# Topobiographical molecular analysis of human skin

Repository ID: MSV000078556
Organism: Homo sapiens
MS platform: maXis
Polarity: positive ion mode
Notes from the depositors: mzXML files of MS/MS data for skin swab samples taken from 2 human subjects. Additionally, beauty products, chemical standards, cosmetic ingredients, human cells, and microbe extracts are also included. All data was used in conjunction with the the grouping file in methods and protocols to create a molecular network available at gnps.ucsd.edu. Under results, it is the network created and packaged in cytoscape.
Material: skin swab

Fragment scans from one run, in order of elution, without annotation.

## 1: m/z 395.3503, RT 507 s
[105.0691]=134 [109.0990]=90 [119.0823]=117 [129.0683]=89 [131.0843]=158 [133.0998]=277
[145.0984]=388 [147.1147]=152 [149.0205]=98 [150.0228]=120 [159.1151]=259 [201.1604]=90
[213.1609]=120 [241.1924]=101 [255.2097]=139 [275.2705]=110 [301.2883]=89 [393.2944]=999

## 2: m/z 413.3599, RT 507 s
[91.0524]=115 [107.0828]=136 [119.0844]=133 [129.0681]=113 [135.1151]=133 [159.1123]=328
[160.1179]=105 [172.1172]=97 [173.1295]=100 [187.1460]=138 [191.1425]=113 [201.1648]=102
[213.1612]=95 [233.2200]=100 [301.1395]=320 [395.3646]=999 [396.3702]=228 [411.3627]=169

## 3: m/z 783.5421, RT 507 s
[149.0216]=37 [237.1550]=27 [301.1405]=24 [302.1375]=23 [371.3123]=24 [377.3153]=26
[391.2841]=34 [393.2956]=999 [394.2979]=193 [395.3009]=54 [413.2628]=325 [414.2655]=91
[415.2671]=43 [478.1334]=20

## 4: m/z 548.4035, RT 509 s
[115.1112]=311 [117.0880]=128 [173.1504]=276 [174.1512]=87 [233.1730]=155 [269.7194]=139
[299.2420]=112 [311.2144]=81 [327.7645]=101 [337.1051]=143 [365.1344]=90 [371.2353]=78
[405.3139]=116 [539.9118]=999 [540.4138]=629 [540.9169]=262 [542.3896]=231 [542.8907]=116

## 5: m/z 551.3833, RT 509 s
[173.1512]=450 [175.1357]=235 [231.1936]=330 [269.7181]=399 [277.2164]=240 [295.2154]=195
[299.2420]=240 [311.2144]=200 [539.9112]=659 [540.4101]=485 [540.9087]=450 [541.4154]=230
[542.3884]=789 [542.8899]=345 [543.3882]=205 [548.4243]=989 [548.9244]=999 [549.4249]=609

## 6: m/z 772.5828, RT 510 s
[121.1005]=519 [147.1092]=460 [184.0717]=619 [213.1633]=480 [217.1497]=480 [233.1187]=519
[241.2014]=559 [261.1086]=460 [297.1820]=500 [321.1230]=460 [337.1047]=659 [353.2067]=480
[365.1359]=819 [407.3578]=480 [448.3086]=480 [521.2279]=480 [627.9000]=500 [756.5962]=999

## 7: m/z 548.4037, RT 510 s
[115.1110]=70 [173.1507]=205 [174.1555]=107 [231.1944]=105 [233.1704]=77 [243.1825]=87
[269.7110]=87 [298.7379]=182 [301.2177]=87 [327.7574]=96 [328.2643]=77 [539.9100]=999
[540.4113]=485 [540.9166]=152 [541.4164]=87 [542.3876]=184 [542.8890]=109 [543.3994]=120

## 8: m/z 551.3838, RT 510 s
[115.1081]=404 [117.0893]=304 [173.1507]=818 [175.1273]=205 [231.1950]=252 [243.1743]=290
[272.1938]=247 [289.2346]=233 [295.2203]=209 [299.2386]=390 [539.9122]=999 [540.4135]=718
[540.9133]=514 [542.3903]=485 [542.8991]=233 [548.4247]=809 [548.9243]=999 [549.4296]=295

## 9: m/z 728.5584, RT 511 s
[112.0711]=65 [117.0911]=104 [165.0780]=75 [172.0574]=58 [177.1141]=104 [216.0964]=58
[227.1213]=102 [337.1031]=999 [338.1037]=259 [339.1063]=85 [365.1355]=70 [413.2650]=90
[414.2606]=60 [711.5622]=106 [712.5559]=138 [713.5581]=73 [725.5045]=68 [726.5657]=85

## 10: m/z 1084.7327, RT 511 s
[115.1109]=145 [117.0870]=151 [144.0961]=158 [173.1529]=164 [232.1969]=138 [233.0793]=138
[317.1700]=145 [598.3937]=138 [635.4453]=138 [776.2642]=138 [920.4034]=138 [981.8204]=145
[1063.8081]=138 [1079.8290]=526 [1080.8196]=999 [1081.6281]=145 [1081.8239]=210 [1082.8322]=243

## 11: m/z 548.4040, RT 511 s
[115.1094]=164 [117.0896]=117 [173.1525]=296 [175.1302]=88 [231.1913]=177 [241.1897]=77
[243.1744]=96 [269.7180]=104 [298.7372]=80 [299.2463]=85 [327.7572]=88 [359.2552]=69
[539.9108]=999 [540.4092]=387 [540.9127]=85 [542.3872]=124 [542.8909]=198 [543.4011]=71

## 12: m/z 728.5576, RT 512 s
[103.0520]=43 [161.1245]=45 [171.0988]=43 [221.1297]=52 [227.1270]=123 [276.2097]=49
[337.1015]=999 [338.1049]=177 [339.1039]=87 [365.1362]=75 [403.2348]=73 [414.2671]=54
[431.2565]=45 [453.2451]=47 [521.3819]=47 [693.5040]=49 [726.4706]=71 [726.5135]=52

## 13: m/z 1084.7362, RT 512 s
[105.0700]=155 [173.1515]=170 [174.1524]=155 [209.1187]=185 [231.1873]=155 [275.0610]=163
[339.2091]=207 [375.2180]=177 [486.3367]=185 [586.3878]=170 [631.2966]=215 [819.4276]=170
[892.6817]=177 [1079.8193]=370 [1080.8217]=999 [1081.7168]=185 [1081.8171]=496 [1082.8184]=177

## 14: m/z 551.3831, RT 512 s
[115.1093]=407 [117.0877]=290 [173.1515]=389 [231.1925]=383 [233.1812]=227 [266.1370]=349
[269.7146]=250 [272.1926]=203 [356.7829]=250 [539.9087]=813 [540.4125]=999 [540.9117]=732
[541.4084]=273 [542.3856]=360 [542.8929]=314 [548.4241]=947 [548.9273]=959 [549.4232]=546

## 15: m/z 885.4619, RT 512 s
[105.0330]=300 [177.0871]=999 [178.0903]=317 [341.2691]=520 [342.2632]=398 [345.1307]=276
[378.1988]=244 [400.2423]=284 [414.2594]=317 [492.3784]=333 [497.3555]=276 [545.2308]=577
[563.3503]=252 [572.3886]=926 [573.3917]=357 [709.4127]=309 [745.3438]=268 [882.5636]=341

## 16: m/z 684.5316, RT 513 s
[123.1136]=210 [147.1188]=237 [221.1328]=430 [239.1616]=307 [241.1938]=210 [286.9484]=210
[291.1906]=210 [295.2265]=307 [351.2515]=228 [355.2795]=281 [370.2615]=333 [385.3634]=351
[415.2511]=368 [649.5029]=430 [667.5305]=999 [668.5373]=307 [681.5653]=245 [682.4825]=228

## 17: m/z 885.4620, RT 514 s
[177.0897]=999 [341.2645]=313 [345.1283]=179 [377.1909]=230 [413.2563]=200 [460.2577]=174
[509.3032]=523 [545.2311]=809 [563.3527]=318 [564.3562]=282 [572.3850]=379 [577.3119]=179
[745.3431]=179 [746.3409]=292 [763.4470]=266 [764.4507]=241 [881.5441]=215 [882.5428]=328

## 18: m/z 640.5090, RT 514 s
[108.0873]=176 [133.0858]=229 [135.0961]=155 [173.1546]=169 [181.0920]=189 [233.1707]=148
[253.2202]=182 [296.2613]=148 [325.1919]=250 [327.1964]=155 [353.2105]=162 [354.8682]=196
[365.1348]=236 [371.2293]=290 [623.5051]=999 [624.5073]=392 [625.5052]=337 [637.5275]=229

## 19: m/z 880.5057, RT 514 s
[101.0585]=234 [105.0320]=181 [111.0427]=254 [123.0436]=161 [177.0887]=999 [178.0919]=223
[201.1119]=342 [255.1632]=192 [341.2692]=715 [342.2692]=158 [377.1939]=311 [378.1967]=158
[401.2136]=158 [487.3480]=177 [509.2999]=169 [541.3705]=446 [542.3808]=219 [578.3015]=196

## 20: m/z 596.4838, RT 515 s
[133.0842]=90 [155.0878]=98 [177.0920]=109 [177.1075]=129 [221.1372]=148 [233.0764]=94
[251.1204]=125 [283.2561]=90 [287.0464]=94 [327.1957]=382 [341.3388]=109 [385.3593]=246
[426.3374]=94 [449.9311]=98 [536.4666]=156 [579.4811]=999 [580.4845]=445 [581.4875]=250

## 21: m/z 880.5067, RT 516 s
[101.0587]=77 [105.0324]=381 [111.0423]=168 [129.0538]=102 [177.0887]=999 [178.0932]=204
[183.0977]=76 [201.1108]=92 [255.1558]=92 [341.2666]=645 [342.2704]=315 [377.1945]=481
[378.2002]=99 [509.3035]=96 [541.3710]=242 [577.2986]=159 [599.2879]=90 [863.5103]=114

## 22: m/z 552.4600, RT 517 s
[133.0864]=98 [145.1000]=104 [173.1515]=77 [203.1615]=57 [223.0841]=64 [228.1277]=54
[265.1656]=86 [283.1709]=313 [295.2142]=89 [297.3154]=93 [341.3354]=102 [355.0695]=68
[491.4247]=82 [535.4539]=999 [536.4578]=302 [537.4648]=114 [538.4550]=68 [539.4675]=59

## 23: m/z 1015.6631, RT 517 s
[91.0534]=170 [151.1123]=170 [158.9654]=170 [335.2163]=653 [349.2084]=176 [365.1399]=222
[366.1445]=163 [375.2448]=248 [393.2586]=235 [521.2046]=163 [533.3755]=196 [591.0959]=189
[685.4573]=607 [703.4753]=999 [704.4847]=385 [705.4771]=300 [1011.7526]=424 [1012.7499]=255

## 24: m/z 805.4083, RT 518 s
[159.0994]=58 [176.0149]=102 [206.1793]=65 [208.1394]=58 [211.1389]=56 [233.0729]=51
[283.2571]=58 [294.2176]=70 [327.0748]=51 [365.1331]=999 [366.1361]=206 [491.9428]=56
[535.4760]=58 [560.9277]=90 [571.4583]=53 [646.1339]=53 [750.6102]=51 [759.3890]=53

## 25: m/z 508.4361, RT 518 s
[133.0830]=219 [149.0905]=44 [177.1116]=56 [186.1236]=46 [209.2277]=42 [221.1348]=70
[229.0774]=53 [239.1453]=247 [240.1524]=70 [341.3358]=70 [367.2881]=56 [369.2347]=46
[447.4073]=51 [464.2891]=58 [465.3042]=46 [491.4278]=999 [492.4323]=263 [493.4334]=102

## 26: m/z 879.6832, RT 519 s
[105.0314]=143 [175.0123]=135 [177.0872]=245 [178.0940]=139 [181.0967]=113 [222.1051]=99
[237.1148]=113 [341.2659]=183 [365.1308]=183 [377.1941]=209 [451.3509]=999 [452.3570]=337
[463.3009]=102 [469.3601]=143 [470.3733]=201 [863.5032]=132 [875.5458]=154 [876.5622]=143

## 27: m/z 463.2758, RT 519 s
[99.0787]=70 [107.0724]=75 [141.1602]=70 [151.0926]=57 [177.1115]=93 [195.1203]=224
[197.0006]=62 [247.1126]=57 [281.8884]=57 [301.1481]=67 [321.1035]=57 [323.1373]=142
[337.1513]=162 [341.3470]=85 [447.4026]=999 [448.4049]=358 [449.4023]=72 [461.2708]=62

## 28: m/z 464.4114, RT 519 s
[107.0714]=70 [109.1023]=36 [133.0849]=88 [151.0942]=36 [177.1072]=128 [183.2091]=38
[187.1179]=38 [195.1212]=445 [196.1257]=45 [323.1362]=39 [324.1440]=49 [337.1536]=36
[403.3843]=36 [447.4011]=999 [448.4072]=356 [449.4070]=40 [450.4199]=39 [464.4160]=74

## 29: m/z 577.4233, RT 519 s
[115.1105]=443 [117.0899]=293 [173.1508]=262 [175.1298]=256 [231.1931]=231 [233.0836]=219
[261.1062]=219 [279.1949]=225 [299.2428]=275 [337.1003]=381 [365.1341]=362 [563.4051]=250
[568.9319]=999 [569.4299]=618 [569.9367]=262 [570.4261]=337 [571.4084]=312 [571.9116]=368

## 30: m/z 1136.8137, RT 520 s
[115.1138]=530 [149.1295]=449 [166.0756]=469 [173.1522]=449 [174.1525]=449 [231.1981]=550
[262.2585]=449 [306.9639]=510 [308.1459]=510 [349.2607]=449 [459.2732]=449 [473.0303]=489
[507.2114]=469 [515.3256]=469 [555.4216]=469 [577.4024]=999 [578.3994]=510 [585.4111]=469

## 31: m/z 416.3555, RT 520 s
[121.0982]=52 [135.0979]=48 [145.1243]=42 [151.0950]=50 [163.1306]=100 [164.1358]=48
[205.1617]=39 [216.1403]=40 [237.2165]=40 [281.2450]=999 [281.2987]=46 [282.2479]=204
[309.2746]=83 [381.2465]=37 [399.3456]=67 [400.3502]=37 [401.2139]=75 [403.3794]=108

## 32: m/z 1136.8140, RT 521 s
[116.1144]=436 [130.0759]=352 [173.1553]=366 [184.0933]=310 [219.0702]=310 [231.1923]=338
[335.2410]=380 [367.2662]=338 [372.9153]=310 [397.0552]=324 [423.3501]=324 [433.2122]=310
[486.7716]=380 [553.2704]=394 [577.4047]=999 [578.4043]=647 [579.4397]=394 [1135.2423]=422

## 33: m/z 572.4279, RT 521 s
[111.0456]=174 [115.1083]=137 [142.9363]=96 [173.1509]=377 [185.1327]=115 [201.1137]=122
[214.1486]=137 [261.1092]=104 [272.2036]=96 [273.1677]=389 [274.1703]=204 [337.1023]=152
[337.3065]=999 [338.3113]=274 [465.3513]=155 [537.4073]=178 [538.4193]=107 [555.4304]=111

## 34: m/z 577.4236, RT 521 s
[115.1101]=231 [117.0887]=125 [118.0957]=88 [173.1520]=256 [175.1312]=92 [231.1958]=72
[261.1056]=77 [269.7200]=85 [298.7367]=130 [338.1049]=68 [365.1307]=90 [568.9321]=999
[569.4321]=302 [569.9371]=138 [570.4340]=75 [571.4101]=114 [571.9039]=69 [572.3948]=77

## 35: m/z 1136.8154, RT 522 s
[97.0921]=349 [115.0732]=396 [115.1077]=936 [121.1048]=381 [173.1490]=999 [183.1037]=381
[221.1463]=412 [231.1965]=540 [249.2050]=349 [289.2396]=602 [337.0996]=492 [384.1824]=381
[424.8684]=365 [547.4534]=349 [583.5027]=349 [736.5151]=365 [894.6252]=381 [1102.4692]=381

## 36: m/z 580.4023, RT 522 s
[115.1097]=128 [117.0876]=160 [173.1505]=271 [231.1944]=122 [269.7197]=116 [270.2237]=94
[298.7386]=102 [327.7603]=124 [568.9329]=309 [569.4337]=449 [569.9325]=287 [570.4366]=134
[571.4135]=357 [571.9206]=118 [572.4092]=120 [577.4462]=999 [577.9471]=913 [578.4496]=678

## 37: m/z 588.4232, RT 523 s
[101.0589]=74 [102.0620]=25 [111.0415]=64 [129.0522]=140 [183.1030]=25 [201.1099]=239
[202.1123]=74 [241.1775]=63 [295.2263]=24 [313.2351]=999 [314.2395]=235 [315.2419]=27
[329.1578]=42 [331.2444]=57 [441.2813]=35 [459.2932]=105 [571.4156]=148 [572.4194]=49

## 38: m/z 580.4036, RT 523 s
[115.1107]=158 [117.0901]=126 [173.1517]=307 [231.1938]=235 [233.1727]=128 [269.7151]=150
[270.2148]=117 [327.7582]=101 [347.2715]=104 [568.9310]=452 [569.4347]=433 [569.9350]=288
[570.4417]=150 [571.4076]=385 [571.9064]=177 [577.4429]=836 [577.9476]=999 [578.4470]=814

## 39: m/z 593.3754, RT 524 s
[115.1093]=250 [155.1273]=261 [175.0326]=285 [175.1220]=285 [215.1621]=238 [227.1996]=476
[231.2042]=250 [242.2152]=250 [277.2285]=345 [281.2484]=309 [311.2514]=428 [313.2660]=250
[314.2336]=250 [332.1646]=261 [359.2781]=238 [365.1302]=380 [590.3838]=285 [591.4604]=999

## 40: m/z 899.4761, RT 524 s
[105.0328]=604 [178.0929]=460 [183.0824]=342 [183.1039]=329 [209.1131]=329 [283.2693]=381
[355.2826]=355 [365.1296]=500 [545.2292]=999 [546.2404]=512 [577.3578]=394 [745.3478]=657
[833.5610]=460 [895.7366]=434 [896.5778]=368 [897.5004]=394 [897.5707]=342 [897.6927]=368

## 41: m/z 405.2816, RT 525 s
[121.0276]=103 [135.0035]=69 [149.0216]=999 [150.0231]=110 [217.0355]=78 [247.1381]=88
[249.1487]=66 [251.0444]=53 [265.1481]=60 [265.1740]=60 [269.2461]=116 [365.1317]=235
[366.1428]=56

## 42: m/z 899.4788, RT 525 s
[129.0524]=493 [175.0124]=424 [177.0890]=999 [178.0917]=493 [233.1703]=356 [283.2604]=643
[293.2196]=356 [365.1259]=438 [399.3441]=342 [427.2736]=356 [441.3086]=479 [477.3055]=451
[479.3342]=410 [491.3747]=383 [523.3206]=451 [578.3693]=328 [774.3762]=356 [777.4665]=451

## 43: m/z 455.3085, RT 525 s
[141.1614]=53 [175.0138]=999 [176.0179]=138 [182.1179]=53 [193.0283]=94 [245.1917]=60
[250.1602]=44 [267.1493]=48 [300.1885]=58 [301.1518]=60 [313.1534]=51 [315.1720]=175
[329.2432]=44 [330.2488]=44 [399.9323]=46 [413.1686]=48 [413.2656]=55 [441.3147]=99

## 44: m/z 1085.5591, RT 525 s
[93.0678]=500 [111.0377]=711 [177.0868]=461 [224.1338]=615 [298.1665]=480 [371.2047]=461
[408.9403]=653 [412.8979]=500 [509.3003]=480 [545.2336]=922 [633.3344]=653 [710.4224]=999
[763.4683]=788 [764.4509]=538 [799.3888]=576 [813.4123]=461 [1082.6479]=461 [1083.6740]=480

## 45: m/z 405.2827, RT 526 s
[121.0267]=183 [145.1241]=55 [149.0219]=999 [150.0265]=125 [151.0953]=69 [155.1793]=55
[167.0121]=75 [172.1250]=53 [240.9976]=53 [247.1244]=111 [248.1235]=58 [251.0434]=97
[255.1945]=58 [269.2422]=139 [270.2438]=72 [289.1806]=50 [321.1086]=55 [365.1321]=100

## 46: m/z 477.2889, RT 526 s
[162.9899]=232 [175.0119]=325 [176.0229]=256 [193.1185]=232 [197.9977]=244 [203.0965]=232
[218.1968]=244 [258.0481]=244 [291.2245]=244 [309.2637]=314 [319.0457]=244 [337.0975]=244
[337.1530]=999 [338.1611]=395 [442.3801]=244 [449.3741]=244 [460.1769]=337 [475.3741]=825

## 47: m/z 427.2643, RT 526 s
[91.0496]=183 [107.0931]=144 [107.9631]=157 [119.0820]=124 [121.1005]=157 [123.1194]=157
[137.0951]=163 [145.1001]=157 [145.1206]=150 [173.1386]=163 [245.2320]=150 [259.2407]=150
[289.2532]=150 [307.2615]=999 [308.2679]=176 [309.2707]=170 [385.2238]=229 [409.3463]=163

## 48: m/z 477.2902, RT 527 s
[133.0930]=169 [137.1302]=152 [175.1432]=140 [177.0983]=134 [196.9921]=158 [204.1889]=134
[285.9897]=134 [300.2748]=123 [313.2521]=111 [337.0891]=117 [337.1525]=999 [338.1531]=210
[355.1600]=129 [391.3159]=111 [439.2915]=146 [461.3576]=129 [475.3780]=374 [475.4207]=146

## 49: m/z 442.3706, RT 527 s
[95.0888]=60 [105.0681]=51 [109.0997]=67 [123.1152]=47 [128.1511]=60 [151.1639]=47
[163.1304]=121 [175.0141]=279 [185.1354]=56 [193.0228]=51 [245.2210]=100 [263.2357]=63
[269.2191]=49 [271.2334]=49 [307.2603]=999 [308.2637]=360 [309.2768]=80 [425.3582]=60

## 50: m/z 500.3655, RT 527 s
[105.0339]=28 [110.0681]=32 [129.0146]=25 [153.0544]=28 [175.0137]=999 [176.0162]=86
[177.0943]=31 [193.0244]=125 [197.1176]=32 [199.1662]=59 [262.1171]=26 [311.2180]=25
[313.2732]=31 [315.1714]=206 [316.1703]=70 [455.3249]=110 [456.3318]=52 [479.3362]=41

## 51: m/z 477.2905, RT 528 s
[153.1259]=64 [175.0137]=98 [176.0150]=115 [177.0181]=109 [178.0205]=59 [179.1523]=101
[196.9930]=252 [251.1649]=67 [276.9941]=64 [297.2375]=59 [307.2608]=67 [337.1507]=999
[338.1124]=64 [338.1554]=134 [440.3888]=64 [457.3253]=67 [459.3101]=73 [475.3749]=87

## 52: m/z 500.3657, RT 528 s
[105.0360]=22 [125.0576]=22 [155.1772]=20 [175.0142]=999 [176.0160]=77 [193.0242]=89
[200.1722]=21 [315.1707]=240 [316.1722]=69 [317.1729]=24 [400.6690]=21 [455.3268]=161
[456.3246]=55 [461.3304]=21

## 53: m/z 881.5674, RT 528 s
[175.0149]=131 [196.9908]=58 [337.0916]=58 [365.1247]=53 [419.3154]=60 [422.3275]=66
[423.3217]=53 [427.2829]=999 [428.2815]=288 [429.2866]=61 [441.2934]=111 [467.3835]=216
[468.3884]=66 [477.3065]=332 [478.3151]=283 [478.3586]=57 [513.2619]=48 [879.5405]=53

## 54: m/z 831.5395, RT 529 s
[149.0207]=188 [272.6994]=88 [291.1845]=96 [307.2887]=92 [309.2839]=88 [381.1048]=124
[393.3445]=108 [396.3668]=88 [399.2377]=96 [406.2981]=88 [425.3083]=96 [427.2807]=999
[428.2816]=300 [445.2880]=108 [455.3246]=108 [750.5853]=132 [828.6296]=92 [829.1360]=96

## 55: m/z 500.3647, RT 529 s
[141.1615]=31 [175.0138]=999 [175.0559]=24 [176.0196]=76 [177.1011]=23 [186.1134]=21
[193.0239]=60 [194.0261]=28 [217.0827]=22 [314.9472]=20 [315.1705]=286 [316.1718]=95
[455.3290]=105 [456.3303]=37 [457.3316]=21 [461.3375]=20

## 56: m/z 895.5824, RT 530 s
[175.0148]=91 [283.2639]=70 [299.1742]=44 [315.1691]=64 [365.1417]=52 [425.3639]=40
[437.2966]=45 [441.2954]=999 [442.2982]=242 [442.3921]=36 [443.2987]=33 [455.3237]=115
[456.3363]=65 [457.3371]=62 [477.3095]=373 [478.3129]=127 [479.3085]=55 [892.7358]=63

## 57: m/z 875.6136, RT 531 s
[149.0224]=38 [175.0137]=165 [176.0163]=43 [193.0211]=28 [196.9957]=51 [283.2643]=37
[316.1336]=27 [337.1501]=53 [419.3120]=65 [421.3261]=999 [422.3306]=261 [423.3324]=62
[427.2735]=35 [455.3261]=86 [477.3090]=288 [478.3077]=107 [479.3119]=43 [678.5934]=32

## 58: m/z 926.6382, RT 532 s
[175.0140]=857 [176.0170]=53 [193.0246]=46 [315.1699]=442 [316.1730]=56 [337.1522]=32
[455.3262]=999 [456.3295]=262 [457.3326]=64 [471.3407]=80 [472.3479]=33 [477.3075]=380
[478.3105]=44 [909.6415]=26

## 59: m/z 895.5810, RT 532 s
[175.0129]=88 [196.9965]=35 [283.2592]=46 [315.1676]=52 [337.1544]=38 [439.3248]=27
[441.2965]=999 [442.2991]=225 [443.3013]=46 [455.3256]=96 [456.3272]=55 [469.3623]=26
[477.3088]=480 [478.3125]=207 [479.3163]=29 [481.3677]=26 [493.2797]=29 [495.3240]=53

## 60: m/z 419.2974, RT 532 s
[121.0249]=102 [127.1477]=254 [128.1508]=44 [129.0525]=35 [149.0211]=999 [150.0236]=164
[151.0196]=51 [167.0309]=83 [171.1369]=67 [256.1970]=60 [257.1975]=48 [271.2628]=51
[275.1561]=88 [282.2397]=44 [293.1707]=99 [401.2046]=62 [417.2280]=48

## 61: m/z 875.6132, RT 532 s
[149.0221]=37 [175.0133]=100 [196.9930]=80 [259.1974]=40 [315.1652]=96 [337.1548]=63
[419.3113]=62 [420.3142]=43 [421.3273]=999 [422.3298]=286 [423.3304]=109 [427.2807]=53
[439.3319]=33 [455.3237]=109 [456.3245]=51 [457.2688]=42 [477.3047]=327 [478.3165]=109

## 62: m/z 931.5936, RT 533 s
[175.0137]=229 [176.0177]=51 [196.9945]=68 [315.1702]=69 [316.1721]=49 [337.1519]=100
[455.3234]=198 [456.3275]=144 [457.3336]=53 [477.3079]=999 [478.3091]=288 [479.3112]=73
[481.3607]=24 [910.6605]=24

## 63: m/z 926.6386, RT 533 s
[175.0137]=883 [176.0163]=76 [193.0216]=27 [315.1688]=283 [316.1735]=75 [337.1519]=46
[455.3248]=999 [456.3291]=279 [457.3304]=52 [471.3430]=31 [477.3062]=401 [478.3099]=46
[909.6545]=24

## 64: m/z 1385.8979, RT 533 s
[196.9957]=25 [337.1513]=197 [338.1559]=38 [477.3086]=999 [478.3113]=282 [479.3136]=51
[931.6284]=464 [932.6319]=221 [933.6367]=56 [934.6317]=30

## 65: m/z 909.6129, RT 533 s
[175.0139]=999 [176.0163]=78 [193.0285]=29 [231.0889]=27 [291.2227]=29 [299.1698]=35
[315.1683]=478 [316.1718]=116 [357.2792]=27 [439.3365]=30 [454.3534]=37 [455.3241]=555
[456.3251]=220 [457.2641]=30 [457.3331]=99 [477.2997]=55 [493.2826]=37 [517.3849]=38

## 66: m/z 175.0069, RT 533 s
[95.0459]=951 [156.0943]=999 [157.0034]=904

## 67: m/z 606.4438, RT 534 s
[115.1097]=303 [117.0890]=243 [173.1514]=437 [175.1310]=101 [231.1921]=148 [298.7359]=124
[327.7540]=99 [365.1355]=136 [385.7959]=104 [405.3180]=86 [493.2677]=96 [495.2906]=193
[597.9518]=999 [598.4523]=801 [598.9544]=294 [599.4481]=121 [600.4296]=258 [600.9239]=201

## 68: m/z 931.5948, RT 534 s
[175.0139]=261 [176.0162]=53 [177.0153]=22 [193.0232]=22 [196.9964]=63 [267.1548]=29
[315.1682]=55 [337.1507]=57 [455.3251]=117 [456.3279]=191 [457.3302]=65 [477.3069]=999
[477.3787]=23 [478.3103]=336 [479.3166]=56

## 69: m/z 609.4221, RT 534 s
[115.1104]=134 [117.0891]=66 [173.1515]=263 [231.1912]=99 [233.1703]=75 [243.1732]=84
[267.1586]=61 [269.7152]=65 [289.2356]=94 [597.9501]=297 [598.4532]=378 [598.9551]=188
[600.4296]=150 [601.4291]=52 [606.4639]=999 [606.9656]=777 [607.4142]=787 [607.4659]=628

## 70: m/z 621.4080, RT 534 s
[111.0419]=732 [121.0631]=799 [141.0171]=832 [149.0152]=899 [193.0408]=832 [206.8877]=766
[223.1285]=732 [241.0682]=799 [244.1525]=732 [244.1836]=799 [279.2377]=732 [316.1717]=832
[365.1309]=766 [443.2998]=832 [505.3452]=766 [618.4230]=732 [618.4709]=732 [619.5247]=999

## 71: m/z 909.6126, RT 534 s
[119.0850]=36 [123.0046]=38 [175.0136]=999 [176.0166]=203 [193.0233]=85 [194.0282]=53
[255.2290]=42 [315.1693]=429 [316.1726]=115 [365.1336]=42 [397.9579]=38 [441.2998]=55
[455.3252]=685 [456.3282]=224 [457.3281]=42 [458.3380]=52 [493.2824]=70 [603.4083]=36

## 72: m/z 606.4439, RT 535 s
[115.1097]=359 [117.0895]=327 [173.1515]=784 [174.1551]=185 [175.1327]=200 [185.1115]=133
[231.1942]=244 [233.1734]=194 [243.1723]=181 [269.7194]=220 [298.7352]=181 [365.1341]=136
[597.9536]=999 [598.4563]=843 [598.9553]=378 [599.4604]=128 [600.4318]=304 [600.9340]=211

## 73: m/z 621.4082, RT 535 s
[171.0961]=954 [225.1023]=333 [231.1953]=409 [239.1679]=333 [279.1619]=363 [289.2298]=530
[295.3001]=378 [328.2503]=590 [347.2834]=348 [477.3100]=651 [478.3512]=378 [495.2937]=697
[508.4798]=333 [590.9276]=348 [600.4821]=333 [618.4779]=333 [619.3259]=333 [619.4148]=999

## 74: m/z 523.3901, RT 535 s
[98.9811]=108 [124.9974]=55 [145.1212]=503 [146.1220]=73 [153.1331]=53 [188.0330]=53
[207.1399]=53 [243.0974]=687 [244.1019]=99 [383.2533]=999 [384.2572]=186 [385.2631]=76
[478.3099]=73 [479.3105]=168 [480.3187]=78 [520.4322]=71 [521.2104]=186 [521.2962]=62
